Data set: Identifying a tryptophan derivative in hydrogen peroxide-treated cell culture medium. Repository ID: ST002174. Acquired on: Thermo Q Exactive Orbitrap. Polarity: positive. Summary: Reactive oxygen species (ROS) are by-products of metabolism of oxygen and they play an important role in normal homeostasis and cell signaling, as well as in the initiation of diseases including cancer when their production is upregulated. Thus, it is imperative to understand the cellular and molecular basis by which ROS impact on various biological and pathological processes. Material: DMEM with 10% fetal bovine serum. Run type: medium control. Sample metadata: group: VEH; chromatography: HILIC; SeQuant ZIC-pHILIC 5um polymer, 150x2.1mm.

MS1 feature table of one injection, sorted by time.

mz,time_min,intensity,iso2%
170.0921,3.48,5.4e4,-
159.1570,3.48,5.1e4,-
129.1022,3.48,3.9e4,-
76.0763,3.48,3.8e4,-
126.0774,3.48,3.2e4,-
166.9798,3.48,3.2e4,-
186.1850,3.48,2.8e4,-
238.1641,3.50,1.0e5,-
235.0795,3.50,8.6e4,-
307.1140,3.50,4.7e4,-
216.1339,3.50,4.6e4,-
272.1119,3.50,4.3e4,-
445.1636,3.50,3.1e4,-
212.0382,3.52,1.2e5,-
224.1487,3.52,5.8e4,-
239.2136,3.52,5.6e4,-
236.0722,3.52,5.6e4,-
136.0756,3.52,5.0e4,-
292.1070,3.52,3.7e4,-
466.2270,3.52,3.4e4,-
202.1544,3.52,3.4e4,-
256.2472,3.52,3.3e4,-
173.0741,3.54,3.1e5,-
300.9911,3.54,1.9e5,19
330.9475,3.54,1.7e5,-
107.0706,3.54,1.0e5,-
331.9555,3.54,8.1e4,-
166.0972,3.54,7.0e4,-
402.1760,3.54,6.9e4,-
191.0913,3.54,5.9e4,-
190.0527,3.54,5.0e4,-
150.0546,3.54,3.5e4,-
122.0965,3.54,3.3e4,-
209.0680,3.54,3.2e4,-
226.1278,3.54,3.2e4,-
250.0501,3.57,2.2e5,-
217.1040,3.57,2.1e5,-
123.0404,3.57,1.6e5,-
135.1014,3.57,8.0e4,-
191.1386,3.57,3.8e4,-
180.1590,3.57,3.8e4,-
302.2955,3.57,3.5e4,-
216.0796,3.57,3.2e4,-
215.9775,3.59,5.4e4,-
146.0597,3.59,2.8e4,-
212.2058,3.61,6.5e4,-
207.1224,3.61,6.0e4,-
194.0599,3.61,3.0e4,-
165.0478,3.63,1.2e5,-
152.1278,3.63,6.3e4,-
246.2420,3.63,5.4e4,-
221.1689,3.63,5.2e4,-
171.0762,3.63,3.5e4,-
142.0862,3.65,2.5e5,-
174.1486,3.65,1.0e5,-
178.1069,3.65,5.2e4,-
256.0580,3.65,4.3e4,-
194.0366,3.65,2.9e4,-
236.0909,3.67,1.8e5,-
302.9163,3.67,1.7e5,-
215.0697,3.67,1.5e5,-
298.3458,3.67,9.8e4,-
190.0495,3.67,8.0e4,-
256.9286,3.67,7.0e4,-
332.9457,3.67,6.9e4,-
212.2039,3.67,6.3e4,-
134.0712,3.67,5.4e4,-
129.0658,3.67,5.2e4,-
134.0892,3.67,4.2e4,-
184.1442,3.67,4.0e4,-
227.1747,3.67,3.8e4,-
225.0143,3.67,3.1e4,-
130.1590,3.67,3.1e4,-
258.9272,3.67,2.9e4,-
215.0938,3.67,2.9e4,-
78.9563,3.67,2.7e4,-
267.1442,3.69,2.1e5,-
225.9473,3.69,1.2e5,-
195.2700,3.69,1.0e5,-
124.0757,3.69,4.1e4,-
148.0764,3.69,3.7e4,-
303.9242,3.69,3.5e4,-
74.1086,3.69,2.7e4,-
195.1728,3.74,3.4e5,-
152.0162,3.74,3.3e5,-
103.0869,3.74,1.4e5,-
111.0556,3.74,9.5e4,-
304.9145,3.74,6.5e4,-
208.1172,3.74,4.7e4,-
189.1231,3.74,4.1e4,-
176.0703,3.74,4.0e4,-
195.0589,3.76,9.0e4,-
355.3016,3.76,5.3e4,-
148.0423,3.76,3.7e4,-
74.0854,3.78,2.7e4,-
195.1710,3.80,1.9e5,-
222.0519,3.80,1.8e5,-
257.0985,3.80,5.4e4,-
271.3178,3.82,6.6e4,-
223.9491,3.87,2.8e5,-
218.0804,3.87,4.0e4,-
235.1168,3.89,3.5e5,-
252.1432,3.89,1.8e5,-
143.0815,3.89,5.1e4,-
157.1697,3.89,4.9e4,-
155.1064,3.89,3.7e4,-
270.3145,3.91,3.3e5,-
138.0660,3.91,8.2e4,-
110.0603,3.91,5.2e4,-
173.0706,3.91,3.1e4,-
162.1121,3.91,2.8e4,-
157.0969,3.91,2.7e4,-
144.1018,3.91,2.6e4,-
167.9934,3.93,2.7e5,7
75.1004,3.93,5.8e4,-
146.0810,3.93,5.3e4,-
270.9408,3.93,3.3e4,-
151.1297,3.95,1.5e5,-
138.0912,3.95,4.5e4,-
153.0655,3.95,4.3e4,-
168.1619,3.97,6.4e4,-
131.0895,3.97,3.0e4,-
137.0708,3.97,2.6e4,-
332.3299,4.00,4.7e4,-
158.0811,4.00,2.6e4,-
120.0558,4.02,7.0e4,-
132.0655,4.02,4.0e4,-
168.0825,4.04,6.7e4,-
147.0552,4.04,6.6e4,-
282.1090,4.04,2.6e4,-
168.1628,4.09,4.9e4,-
151.1304,4.11,1.5e5,-
173.0781,4.11,9.5e4,-
153.1004,4.11,6.6e4,-
194.1533,4.11,4.0e4,-
170.1269,4.11,3.4e4,-
116.0530,4.11,3.4e4,-
135.1029,4.11,3.1e4,-
151.0325,4.13,2.7e5,-
175.1073,4.13,8.0e4,-
151.0628,4.15,1.4e5,-
133.0971,4.15,1.2e5,-
168.0835,4.15,5.6e4,-
144.9499,4.18,6.9e4,-
221.0161,4.18,3.2e4,-
178.0286,4.20,9.2e4,-
206.1380,4.20,6.9e4,-
296.0426,4.20,3.2e4,-
509.1835,4.20,3.1e4,-
151.0629,4.22,9.6e4,-
180.1014,4.22,4.8e4,-
144.9506,4.24,1.3e5,-
134.0811,4.24,9.0e4,-
146.9473,4.24,5.9e4,-
135.1029,4.24,3.6e4,-
344.9268,4.26,2.0e5,-
86.0606,4.26,1.9e5,-
132.9646,4.26,1.3e5,-
174.0216,4.26,1.3e5,-
324.8445,4.26,1.1e5,-
161.0706,4.26,9.4e4,-
346.9248,4.26,8.5e4,-
221.8965,4.26,6.7e4,-
194.8855,4.26,3.1e4,-
372.9580,4.26,3.0e4,-
147.9771,4.26,2.6e4,-
237.9103,4.29,3.4e5,-
130.9665,4.29,3.2e5,-
103.9556,4.29,1.4e5,-
194.0807,4.29,1.3e5,-
386.9372,4.29,8.3e4,-
322.8464,4.29,8.0e4,-
242.2833,4.29,7.1e4,-
147.0124,4.29,6.4e4,-
212.1513,4.29,5.9e4,-
326.8428,4.29,5.1e4,-
192.8874,4.29,3.8e4,-
152.9481,4.29,3.3e4,-
121.9663,4.29,2.9e4,-
122.0714,4.31,1.4e5,-
137.0821,4.31,1.0e5,-
105.9537,4.31,4.8e4,-
187.0035,4.31,3.8e4,-
138.1024,4.31,2.8e4,-
136.0617,4.33,2.0e5,-
131.0547,4.33,6.3e4,-
219.8984,4.33,5.7e4,-
142.0973,4.33,5.6e4,-
145.9790,4.33,5.0e4,-
160.1157,4.33,4.3e4,-
267.9576,4.33,2.8e4,-
181.1079,4.35,2.4e5,-
152.0702,4.35,7.4e4,-
265.9593,4.35,6.6e4,-
146.9481,4.35,5.2e4,-
172.1075,4.37,1.0e5,-
132.0784,4.37,2.7e4,-
145.0128,4.40,9.2e4,-
144.9494,4.40,9.0e4,-
114.0552,4.40,7.9e4,-
388.9351,4.40,3.9e4,-
371.2965,4.40,2.8e4,-
123.0798,4.42,2.9e5,-
180.0649,4.42,2.9e4,-
72.0450,4.44,1.5e5,-
135.1026,4.44,3.9e4,-
444.4033,4.46,4.5e4,-
70.0657,4.46,3.4e4,-
124.0864,4.48,1.0e5,-
120.0651,4.48,3.2e4,-
208.1537,4.50,5.6e4,-
202.1179,4.50,4.9e4,-
534.2532,4.52,6.1e4,-
80.0251,4.54,3.2e5,-
79.0092,4.54,2.7e5,-
164.0813,4.54,2.0e5,-
120.0479,4.54,1.9e5,-
192.0683,4.54,1.4e5,-
80.0211,4.54,1.1e5,-
279.0898,4.54,8.1e4,-
212.0385,4.54,6.2e4,-
314.1796,4.54,5.0e4,-
340.3925,4.54,5.0e4,-
78.9834,4.54,3.9e4,-
662.4987,4.54,3.9e4,-
552.2637,4.54,2.8e4,-
293.2423,4.57,2.7e5,-
119.0605,4.57,2.2e5,-
301.2548,4.57,7.8e4,-
270.1537,4.57,7.5e4,-
80.0500,4.57,6.1e4,-
213.0726,4.57,4.9e4,-
157.0348,4.57,3.3e4,-
79.0343,4.59,2.4e5,-
191.0906,4.59,1.6e5,-
299.1088,4.59,5.3e4,-
227.1746,4.59,4.3e4,-
167.1311,4.61,9.1e4,-
405.1984,4.61,3.2e4,-
122.6776,4.61,2.7e4,-
122.9807,4.63,1.8e5,-
96.0448,4.63,1.6e5,-
123.1291,4.63,1.5e5,-
237.1336,4.63,6.1e4,-
84.0450,4.63,2.7e4,-
79.0347,4.65,2.0e5,-
167.0525,4.65,1.0e5,-
230.1491,4.65,5.5e4,-
239.1382,4.67,1.7e5,-
284.3301,4.67,1.4e5,-
102.0553,4.67,7.9e4,-
208.1171,4.67,5.0e4,-
79.0418,4.67,4.9e4,-
126.0549,4.67,3.1e4,-
322.9089,4.67,3.0e4,-
295.2087,4.67,2.9e4,-
166.9744,4.69,2.8e4,-
167.0532,4.71,1.3e5,-
166.0495,4.71,3.6e4,-
112.0760,4.71,3.2e4,-
126.0913,4.71,2.9e4,-
97.0401,4.73,2.4e5,-
168.0895,4.73,8.3e4,-
162.0756,4.73,3.0e4,-
120.0657,4.75,1.6e5,-
282.1186,4.75,2.8e4,-
123.0310,4.77,3.0e5,-
280.2737,4.77,5.9e4,-
105.0447,4.77,3.5e4,-
79.0093,4.77,2.9e4,-
125.0822,4.79,3.2e5,-
110.0715,4.79,2.9e5,-
124.0870,4.79,2.5e5,-
137.0820,4.79,2.5e5,-
140.0817,4.79,2.4e5,-
97.0765,4.79,2.3e5,-
122.0716,4.79,2.2e5,-
149.0820,4.79,1.1e5,-
136.0868,4.79,1.0e5,-
139.0976,4.79,1.0e5,-
154.0970,4.79,7.9e4,-
128.0818,4.79,6.9e4,-
117.0661,4.79,6.7e4,-
165.0768,4.79,5.3e4,-
163.0973,4.79,5.1e4,-
164.0930,4.79,4.6e4,-
156.0763,4.79,3.8e4,-
138.1024,4.79,3.4e4,-
134.0711,4.79,3.3e4,-
126.1026,4.79,3.0e4,-
126.0775,4.79,2.7e4,-
264.0985,4.81,3.5e4,-
149.0457,4.84,3.1e4,-
203.1384,4.88,7.6e4,-
210.1093,4.88,3.0e4,-
263.0952,4.90,3.1e5,-
180.0442,4.90,2.7e5,-
188.1275,4.90,1.9e5,-
144.0653,4.90,1.4e5,-
166.1086,4.90,1.4e5,-
142.1224,4.90,5.1e4,-
172.0963,4.90,4.9e4,-
138.0548,4.90,4.3e4,-
250.0926,4.92,8.5e4,-
197.1027,4.92,5.4e4,-
253.1273,5.03,5.2e4,-
144.9273,5.03,5.1e4,-
108.0560,5.03,3.9e4,-
73.0767,5.05,1.8e5,-
212.0385,5.05,5.8e4,-
137.0821,5.05,5.4e4,-
144.9502,5.05,2.6e4,-
212.1493,5.10,5.7e4,-
208.0996,5.14,2.6e4,-
226.0527,5.16,3.6e5,-
212.1505,5.16,6.0e4,-
233.1489,5.16,5.1e4,-
102.0918,5.16,5.0e4,-
252.1082,5.16,3.7e4,-
271.0737,5.19,3.7e4,-
230.0598,5.21,2.4e5,4
256.2990,5.21,4.0e4,-
210.0789,5.21,2.9e4,-
87.0559,5.23,6.0e4,-
156.0629,5.23,5.5e4,-
120.0558,5.23,2.7e4,-
150.0339,5.25,4.6e4,-
106.0866,5.27,3.2e5,-
116.0708,5.27,1.9e5,-
146.0269,5.27,7.9e4,-
170.0922,5.27,7.8e4,-
238.1292,5.27,5.9e4,-
170.0809,5.35,7.8e4,-
212.0387,5.35,6.4e4,-
135.0846,5.35,2.6e4,-
168.9456,5.37,2.6e4,-
124.0395,5.39,1.0e5,-
183.1012,5.39,7.6e4,-
241.1038,5.39,4.6e4,-
151.0979,5.39,2.7e4,-
150.0547,5.42,6.0e4,-
218.0452,5.42,2.6e4,-
176.0915,5.44,2.1e5,-
229.1540,5.44,5.0e4,-
234.1706,5.44,3.8e4,-
168.0653,5.47,1.7e5,-
196.0634,5.47,7.6e4,-
158.0810,5.47,7.2e4,-
219.0792,5.47,2.7e4,-
209.1016,5.53,1.5e5,-
128.0707,5.53,6.6e4,-
261.1201,5.53,3.4e4,-
234.1606,5.56,1.7e5,6
226.1278,5.56,5.3e4,-
154.0609,5.56,3.1e4,-
269.1598,5.56,3.0e4,-
206.0807,5.56,2.9e4,-
251.9879,5.58,3.7e4,-
211.9960,5.62,1.3e5,-
75.0559,5.62,6.1e4,-
139.0753,5.62,2.6e4,-
294.2531,5.65,1.6e5,-
156.1017,5.65,9.9e4,-
128.1071,5.65,3.7e4,-
174.1122,5.67,8.0e4,-
335.1049,5.67,2.8e4,-
219.1333,5.69,6.4e4,-
164.0914,5.69,4.2e4,-
189.1230,5.71,1.8e5,-
134.0811,5.76,2.4e5,-
212.1490,5.76,5.6e4,-
220.1759,5.78,3.4e4,-
242.2218,5.78,3.0e4,-
282.1902,5.80,1.3e5,-
100.0397,5.80,1.2e5,-
117.0660,5.82,9.8e4,-
295.2564,5.82,2.9e4,-
215.1748,5.85,5.7e4,-
372.0766,5.85,4.0e4,-
479.1906,5.87,7.2e4,-
74.1085,5.87,2.8e4,-
73.0766,5.89,3.2e5,-
269.1005,5.89,7.0e4,-
265.1763,5.89,3.9e4,-
268.2373,5.89,3.4e4,-
245.1124,5.89,3.1e4,-
203.1021,5.89,2.7e4,-
307.1290,5.91,3.2e4,-
305.2190,5.93,3.6e4,-
270.1073,5.93,2.8e4,-
112.0396,5.93,2.8e4,-
148.0424,5.95,1.0e5,-
136.0228,5.95,6.6e4,-
191.0480,5.98,4.5e4,-
268.0216,5.98,3.4e4,-
396.9150,6.00,3.9e4,-
252.2426,6.02,1.4e5,-
264.0809,6.02,5.1e4,-
137.0307,6.02,3.0e4,-
220.0567,6.04,8.7e4,-
